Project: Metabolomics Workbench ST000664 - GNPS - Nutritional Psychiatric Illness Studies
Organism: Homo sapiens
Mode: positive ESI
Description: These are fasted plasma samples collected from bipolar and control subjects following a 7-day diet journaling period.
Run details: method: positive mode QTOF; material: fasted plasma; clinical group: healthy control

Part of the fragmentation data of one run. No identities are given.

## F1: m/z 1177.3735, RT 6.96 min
over 25%: 760.582 / 761.581 / 782.566 / 783.571 / 784.575 / 786.605 / 810.596 / 834.591 / 1177.370
5 to 25%: 184.072 / 734.568 / 748.590 / 758.562 / 762.598 / 787.602 / 808.563 / 808.589 / 811.597 / 812.621 / 832.578 / 833.583
up to 5%: 749.575 / 773.594

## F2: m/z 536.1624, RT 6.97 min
over 25%: 281.050 / 415.033 / 503.104 / 519.141 / 536.165
5 to 25%: 147.065 / 221.085 / 299.063 / 326.965 / 341.017
up to 5%: 149.045 / 207.031 / 265.018

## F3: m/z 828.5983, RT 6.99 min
over 25%: 770.604 / 828.606
5 to 25%: 184.072
up to 5%: 810.596 / 811.598 / 812.593

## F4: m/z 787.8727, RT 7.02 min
over 25%: 184.073 / 185.075
5 to 25%: 125.000 / 184.963 / 785.074
up to 5%: 86.098 / 525.374

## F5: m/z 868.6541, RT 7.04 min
over 25%: 810.601
5 to 25%: 184.073 / 868.651

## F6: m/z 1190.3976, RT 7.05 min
over 25%: 786.597 / 808.581
5 to 25%: 184.072 / 749.504 / 760.583 / 787.602 / 809.583 / 810.596
up to 5%: 788.605

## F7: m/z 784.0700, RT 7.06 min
over 25%: 184.073
5 to 25%: 761.586 / 762.593
up to 5%: 185.076 / 763.596

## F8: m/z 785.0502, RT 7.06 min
over 25%: 184.073
5 to 25%: 185.076 / 760.588 / 761.590 / 782.572

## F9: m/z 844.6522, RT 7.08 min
over 25%: 786.600
5 to 25%: 184.074 / 844.653

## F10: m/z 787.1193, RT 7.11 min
over 25%: 184.073
5 to 25%: 125.000 / 185.076
up to 5%: 784.081

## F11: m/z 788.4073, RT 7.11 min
over 25%: 184.073 / 185.076
5 to 25%: 186.077 / 786.073
up to 5%: 125.000

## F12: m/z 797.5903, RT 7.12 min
over 25%: 184.073 / 786.599
5 to 25%: 185.076 / 625.514 / 656.561 / 749.509 / 787.603
up to 5%: 788.604

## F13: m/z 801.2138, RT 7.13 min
over 25%: 184.073 / 774.593 / 786.599 / 787.608 / 797.628 / 798.605
5 to 25%: 185.078 / 742.568 / 748.594 / 749.521 / 774.633 / 788.613 / 788.633 / 791.533 / 792.610 / 793.606 / 794.581 / 796.607 / 798.683

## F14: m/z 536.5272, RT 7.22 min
over 25%: 265.272 / 536.532
5 to 25%: 264.269 / 266.275 / 518.520
up to 5%: 252.268 / 253.273 / 254.270 / 281.060 / 282.281 / 283.282 / 284.285 / 503.105 / 506.529

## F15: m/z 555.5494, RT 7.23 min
over 25%: 265.271 / 266.275 / 537.532
5 to 25%: 264.269 / 267.281 / 283.284 / 519.522 / 535.523 / 555.543

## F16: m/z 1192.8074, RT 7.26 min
over 25%: 786.600 / 812.615 / 1192.797
5 to 25%: 259.169 / 787.603 / 813.621 / 1007.583 / 1063.654 / 1119.712
up to 5%: 184.074 / 534.527 / 552.534 / 759.609 / 760.593 / 811.603 / 834.592 / 1101.693 / 1175.802

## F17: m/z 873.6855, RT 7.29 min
over 25%: 815.624
5 to 25%: 184.073 / 814.622

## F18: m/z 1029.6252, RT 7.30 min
over 25%: 835.599
5 to 25%: 776.529 / 834.597 / 1029.629

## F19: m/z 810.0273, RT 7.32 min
over 25%: 184.073
5 to 25%: 626.518 / 750.512 / 807.629

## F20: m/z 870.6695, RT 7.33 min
over 25%: 812.614
5 to 25%: 184.073 / 870.667

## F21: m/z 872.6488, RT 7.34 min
over 25%: 814.622 / 872.656
5 to 25%: 184.073 / 813.617

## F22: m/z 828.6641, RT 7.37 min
over 25%: 770.605 / 828.657
5 to 25%: 184.073

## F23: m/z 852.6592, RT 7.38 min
over 25%: 794.604 / 852.654
5 to 25%: 184.073

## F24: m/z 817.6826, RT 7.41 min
over 25%: 184.073 / 759.634 / 817.675
5 to 25%: 759.565

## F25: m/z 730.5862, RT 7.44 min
over 25%: 337.275 / 338.278 / 339.282 / 393.294 / 589.551
5 to 25%: 392.293 / 394.298 / 461.285 / 588.546 / 712.553
up to 5%: 308.304

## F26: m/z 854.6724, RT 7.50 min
over 25%: 796.621
5 to 25%: 184.073 / 854.673

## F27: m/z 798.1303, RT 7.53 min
over 25%: 184.074 / 788.616 / 789.615
5 to 25%: 185.076 / 656.565 / 784.584 / 785.648 / 790.624
up to 5%: 762.607

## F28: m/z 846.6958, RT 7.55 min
over 25%: 788.613
5 to 25%: 184.073

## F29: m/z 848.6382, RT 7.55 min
over 25%: 790.621
5 to 25%: 184.073 / 789.615

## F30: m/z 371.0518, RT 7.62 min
over 25%: 116.967 / 195.036 / 371.055
5 to 25%: 59.063 / 268.261 / 268.950 / 293.003 / 310.999 / 329.006 / 353.046
up to 5%: 134.978

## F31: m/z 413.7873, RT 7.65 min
over 25%: 321.211 / 413.785
5 to 25%: 323.228 / 339.220
up to 5%: 86.097 / 163.015

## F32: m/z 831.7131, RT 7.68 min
over 25%: 184.073 / 773.646

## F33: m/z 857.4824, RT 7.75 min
over 25%: 799.655 / 857.475
5 to 25%: 184.073 / 195.036

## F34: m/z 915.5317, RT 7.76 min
over 25%: 253.089 / 721.505
5 to 25%: 195.038
up to 5%: 857.494

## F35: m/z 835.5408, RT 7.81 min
over 25%: 641.509 / 652.595 / 776.584
5 to 25%: 184.073 / 217.017 / 652.537 / 777.614

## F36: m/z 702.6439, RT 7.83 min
over 25%: 59.062 / 702.654
5 to 25%: 262.247
up to 5%: 60.062 / 89.060 / 133.089 / 184.071 / 448.976 / 450.980 / 587.535

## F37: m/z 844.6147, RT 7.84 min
over 25%: 786.600
5 to 25%: 184.073

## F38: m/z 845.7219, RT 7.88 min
over 25%: 787.665
5 to 25%: 184.073 / 845.716

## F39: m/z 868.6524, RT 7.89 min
over 25%: 810.597 / 868.655
5 to 25%: 184.073

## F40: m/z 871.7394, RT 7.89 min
over 25%: 813.680
5 to 25%: 184.073 / 871.735
